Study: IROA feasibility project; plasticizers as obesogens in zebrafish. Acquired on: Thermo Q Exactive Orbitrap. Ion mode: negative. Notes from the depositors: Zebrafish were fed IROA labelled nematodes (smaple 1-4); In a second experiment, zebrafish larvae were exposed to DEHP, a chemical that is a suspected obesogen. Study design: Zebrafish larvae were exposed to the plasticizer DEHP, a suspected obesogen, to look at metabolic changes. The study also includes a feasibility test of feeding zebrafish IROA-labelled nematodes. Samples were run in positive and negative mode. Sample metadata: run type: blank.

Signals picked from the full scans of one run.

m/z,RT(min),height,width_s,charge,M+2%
293.175,13.14,2.1e5,3,1,2
224.093,13.19,4.8e4,3,1,-
277.181,13.25,3.2e5,2,1,2
194.082,13.31,1.9e5,3,1,-
277.145,13.55,2.7e5,2,1,2
165.041,13.91,2.8e5,3,-,-
221.154,13.98,2.5e5,3,1,-
233.155,14.22,2.2e5,3,1,1
299.260,14.27,4.8e4,3,1,-
235.170,14.30,5.1e4,3,1,-
239.069,14.33,1.6e5,3,1,-
299.260,14.46,1.6e5,3,1,3
299.260,14.59,1.3e5,3,1,3
239.059,14.82,4.1e5,3,-,-
165.041,14.82,1.1e5,3,-,-
240.059,14.82,6.9e4,3,-,-
223.028,14.82,5.5e4,3,-,-
802.558,14.93,3.1e5,163,-,-
92.025,15.15,5.3e4,6,1,-
803.562,15.21,1.5e5,160,-,-
250.144,15.24,1.2e5,3,1,-
92.025,15.25,5.1e4,5,-,-
92.025,15.36,5.4e4,8,1,-
92.025,15.52,5.1e4,5,-,-
92.025,15.60,5.0e4,11,-,-
239.059,15.68,4.0e5,3,-,-
313.079,15.68,1.9e5,4,1,17
240.059,15.68,6.6e4,3,-,-
223.028,15.68,5.2e4,3,-,-
92.025,15.80,5.0e4,4,-,-
92.025,15.85,5.1e4,4,-,-
92.025,15.89,5.4e4,4,-,-
92.025,16.04,5.7e4,8,-,-
92.025,16.22,6.1e4,14,-,-
533.182,16.23,1.4e5,5,1,20
106.041,16.28,4.9e5,1,1,-
109.041,16.28,5.9e4,1,-,-
120.057,16.28,5.1e4,1,-,-
130.041,16.28,5.0e4,2,-,-
107.036,16.29,5.5e4,13,-,-
83.024,16.38,1.0e5,7,-,-
92.025,16.38,6.3e4,6,-,-
828.577,16.41,9.9e4,57,-,-
829.584,16.45,4.9e4,61,-,-
92.025,16.51,5.8e4,2,1,-
92.025,16.54,5.6e4,1,-,-
92.025,16.56,5.5e4,2,-,-
92.025,16.61,5.1e4,5,-,-
313.079,16.69,2.7e5,3,1,14
165.041,16.69,1.5e5,6,-,-
655.161,16.69,5.7e4,3,1,46
248.961,16.83,1.4e5,129,-,-
146.966,16.83,1.4e5,25,-,-
129.976,16.84,2.1e5,25,-,-
100.961,16.84,5.6e4,46,-,-
134.866,16.84,1.3e5,29,-,-
180.973,16.84,1.2e5,579,-,-
102.956,16.85,1.7e5,64,-,-
119.947,16.85,8.9e4,23,-,-
136.863,16.86,5.1e4,43,-,-
316.947,16.86,9.3e4,133,1,-
112.985,16.88,2.2e6,621,-,-
135.971,16.88,1.7e5,30,-,-
92.025,16.89,7.8e4,17,-,-
238.931,16.93,5.2e4,68,-,-
149.994,16.95,4.9e4,48,-,-
384.936,16.95,5.9e4,112,1,-
306.919,16.98,5.0e4,74,1,-
106.041,17.01,4.3e7,1,1,-
107.036,17.01,3.9e6,1,-,-
109.040,17.01,2.1e6,1,-,-
91.030,17.01,1.7e6,5,-,-
120.057,17.01,1.5e6,1,-,-
121.052,17.01,1.4e6,1,-,-
107.025,17.01,1.1e6,2,-,-
132.056,17.01,9.3e5,2,-,-
95.025,17.01,8.8e5,3,-,-
105.046,17.01,6.3e5,1,-,-
124.051,17.01,6.2e5,1,-,-
121.041,17.01,5.6e5,1,-,-
82.040,17.01,5.6e5,1,-,-
82.029,17.01,4.5e5,1,-,-
136.052,17.01,4.4e5,2,-,-
97.040,17.01,4.2e5,1,-,-
148.051,17.01,3.7e5,1,-,-
98.025,17.01,3.4e5,1,-,-
144.056,17.01,3.4e5,4,-,-
171.068,17.01,2.8e5,2,-,-
123.056,17.01,2.4e5,1,-,-
125.035,17.01,1.8e5,4,-,-
156.057,17.01,1.7e5,3,-,-
146.072,17.01,1.2e5,1,-,-
113.035,17.01,1.2e5,1,-,-
187.062,17.01,9.7e4,2,-,-
161.083,17.01,6.0e4,1,-,-
185.083,17.01,5.7e4,1,-,-
202.073,17.01,4.8e4,2,-,-
131.036,17.02,7.1e6,3,1,5
122.036,17.02,2.0e6,3,1,-
145.052,17.02,1.3e6,3,-,-
133.052,17.02,1.0e6,3,1,13
172.063,17.02,4.6e5,2,-,-
99.019,17.02,4.1e5,3,-,-
123.031,17.02,2.9e5,1,-,-
159.067,17.02,2.9e5,3,-,-
147.068,17.02,2.8e5,2,-,-
111.020,17.02,2.2e5,5,-,-
134.059,17.02,2.0e5,3,-,-
197.058,17.02,1.4e5,2,-,-
175.062,17.02,1.0e5,2,-,-
126.031,17.02,7.1e4,2,-,-
137.047,17.02,6.8e4,3,-,-
173.071,17.02,5.3e4,2,-,-
148.063,17.02,5.3e4,2,-,-
92.025,17.02,4.4e6,4,1,-
117.021,17.02,3.4e6,3,1,19
110.036,17.02,1.5e6,2,1,-
120.020,17.02,1.4e6,5,1,4
108.020,17.02,1.2e6,2,-,-
143.036,17.02,9.9e5,4,-,-
130.028,17.02,9.7e5,4,-,-
156.032,17.02,6.0e5,2,1,-
158.047,17.02,5.7e5,2,1,-
147.031,17.02,5.6e5,2,1,-
170.047,17.02,5.2e5,2,-,-
119.036,17.02,5.0e5,3,1,-
102.009,17.02,4.2e5,3,-,-
124.015,17.02,3.9e5,2,1,17
135.031,17.02,3.6e5,2,1,25
159.031,17.02,3.4e5,2,-,-
149.046,17.02,3.4e5,2,1,-
161.047,17.02,3.2e5,2,-,-
144.020,17.02,2.8e5,4,1,-
168.032,17.02,2.6e5,2,-,-
146.047,17.02,2.6e5,2,1,-
184.063,17.02,2.4e5,3,-,-
144.032,17.02,2.2e5,3,-,-
133.016,17.02,2.1e5,2,-,-
174.042,17.02,2.1e5,1,-,-
145.016,17.02,2.1e5,2,-,-
94.004,17.02,2.0e5,3,-,-
93.020,17.02,2.0e5,3,-,-
158.037,17.02,1.8e5,3,-,-
150.031,17.02,1.8e5,3,-,-
173.047,17.02,1.5e5,2,-,-
159.055,17.02,1.4e5,3,-,-
160.063,17.02,1.2e5,2,-,-
146.023,17.02,1.1e5,2,-,-
186.042,17.02,1.1e5,1,-,-
135.044,17.02,1.1e5,3,-,-
188.057,17.02,1.1e5,1,-,-
183.043,17.02,1.0e5,2,-,-
136.015,17.02,9.9e4,2,-,-
171.056,17.02,9.4e4,2,-,-
185.058,17.02,7.0e4,2,-,-
123.044,17.02,6.8e4,3,-,-
162.043,17.02,6.7e4,1,-,-
138.031,17.02,6.7e4,3,-,-
172.027,17.02,6.5e4,1,-,-
185.047,17.02,6.2e4,3,-,-
211.074,17.02,6.1e4,2,-,-
199.074,17.02,6.0e4,1,-,-
176.057,17.02,6.0e4,1,-,-
209.058,17.02,5.9e4,3,-,-
200.058,17.02,5.8e4,1,-,-
84.022,17.02,5.7e4,3,-,-
148.040,17.02,5.7e4,3,-,-
151.026,17.02,5.5e4,2,-,-
174.079,17.02,5.3e4,2,-,-
198.042,17.02,5.3e4,2,-,-
83.025,17.02,7.8e6,4,1,-
116.025,17.02,4.8e6,4,1,4
90.009,17.02,4.5e6,4,1,-
130.041,17.02,2.0e6,4,-,-
118.041,17.02,1.9e6,4,1,19
141.021,17.02,1.3e6,3,1,4
103.017,17.02,1.0e6,4,1,9
134.036,17.02,8.7e5,3,-,-
118.005,17.02,8.6e5,2,1,-
121.028,17.02,8.5e5,3,-,-
104.025,17.02,8.0e5,4,1,-
157.051,17.02,7.5e5,4,-,-
155.036,17.02,7.3e5,4,1,10
93.009,17.02,7.1e5,4,1,-
132.020,17.02,6.8e5,2,1,-
129.033,17.02,6.6e5,4,-,-
114.010,17.02,6.4e5,5,-,-
142.016,17.02,5.4e5,2,1,-
128.013,17.02,5.1e5,2,1,11
80.001,17.02,4.9e5,4,1,-
128.025,17.02,4.3e5,5,1,-
140.025,17.02,3.9e5,5,-,-
142.041,17.02,3.7e5,4,-,-
132.032,17.02,3.4e5,2,-,-
79.017,17.02,3.1e5,5,-,-
146.036,17.02,2.5e5,2,-,-
182.047,17.02,2.5e5,2,-,-
104.013,17.02,2.4e5,4,1,-
169.052,17.02,2.3e5,4,-,-
142.028,17.02,2.2e5,4,-,-
154.029,17.02,2.2e5,4,-,-
167.036,17.02,2.0e5,4,-,-
169.039,17.02,1.9e5,3,-,-
133.028,17.02,1.8e5,3,-,-
123.020,17.02,1.7e5,5,-,-
80.025,17.02,1.7e5,3,-,-
129.021,17.02,1.6e5,3,-,-
166.016,17.02,1.5e5,2,-,-
168.044,17.02,1.4e5,4,-,-
160.039,17.02,1.3e5,3,-,-
196.063,17.02,1.2e5,3,-,-
183.055,17.02,1.2e5,3,-,-
165.020,17.02,1.1e5,4,-,-
181.052,17.02,1.1e5,4,-,-
171.031,17.02,1.1e5,2,-,-
180.032,17.02,1.0e5,2,-,-
155.024,17.02,9.9e4,3,-,-
194.047,17.02,8.8e4,2,-,-
183.067,17.02,8.2e4,4,-,-
135.020,17.02,8.1e4,3,-,-
140.013,17.02,8.0e4,4,-,-
160.027,17.02,7.1e4,2,-,-
159.044,17.02,6.8e4,2,-,-
115.018,17.02,6.4e4,4,-,-
164.047,17.02,5.8e4,3,-,-
167.025,17.02,5.8e4,2,-,-
162.031,17.02,5.5e4,2,-,-
171.044,17.02,5.5e4,4,-,-
169.028,17.02,5.4e4,2,-,-
152.939,17.02,5.1e4,2,-,-
184.026,17.02,5.0e4,2,-,-
148.015,17.02,4.7e4,2,-,-
82.017,17.03,4.2e5,4,-,-
93.033,17.03,2.4e5,5,-,-
96.032,17.03,1.5e5,4,-,-
156.044,17.03,1.4e5,4,-,-
105.033,17.03,1.0e6,4,-,-
88.006,17.03,2.5e5,1,-,-
195.042,17.03,5.8e4,2,-,-
183.031,17.03,5.4e4,2,-,-
119.049,17.03,8.6e5,5,1,-
158.060,17.03,1.7e5,4,-,-
153.020,17.03,5.4e4,4,-,-
166.041,17.03,4.7e4,4,-,-
144.044,17.04,8.5e5,4,-,-
117.033,17.04,4.6e5,5,-,-
79.029,17.04,4.1e5,2,-,-
124.028,17.04,2.6e5,5,1,-
132.044,17.04,1.8e5,4,-,-
179.036,17.04,5.7e4,4,-,-
84.008,17.04,4.9e4,8,-,-
106.028,17.04,1.1e5,4,-,-
93.045,17.05,5.0e4,5,-,-
79.029,17.06,4.2e5,4,-,-
104.001,17.06,5.5e4,5,-,-
89.014,17.07,2.2e6,6,-,-
115.030,17.07,4.3e5,6,-,-
88.006,17.07,4.0e5,3,-,-
113.014,17.07,2.9e5,5,1,20
127.017,17.07,2.5e5,5,1,-
78.022,17.07,2.2e5,6,1,-
102.022,17.07,1.9e5,5,-,-
154.041,17.07,1.0e5,5,-,-
112.006,17.07,8.3e4,3,-,-
104.038,17.07,8.0e4,6,-,-
89.998,17.07,7.1e4,5,-,-
138.010,17.07,7.0e4,5,-,-
131.044,17.07,6.9e4,2,-,-
87.019,17.07,6.6e4,2,-,-
126.022,17.07,6.5e4,3,-,-
128.038,17.07,6.2e4,2,-,-
153.033,17.07,5.9e4,4,-,-
141.033,17.07,5.7e4,4,-,-
147.020,17.07,4.7e4,5,-,-
97.004,17.07,1.7e5,6,-,-
85.004,17.07,1.2e5,6,-,-
88.006,17.08,3.1e5,2,-,-
87.019,17.09,7.0e4,1,-,-
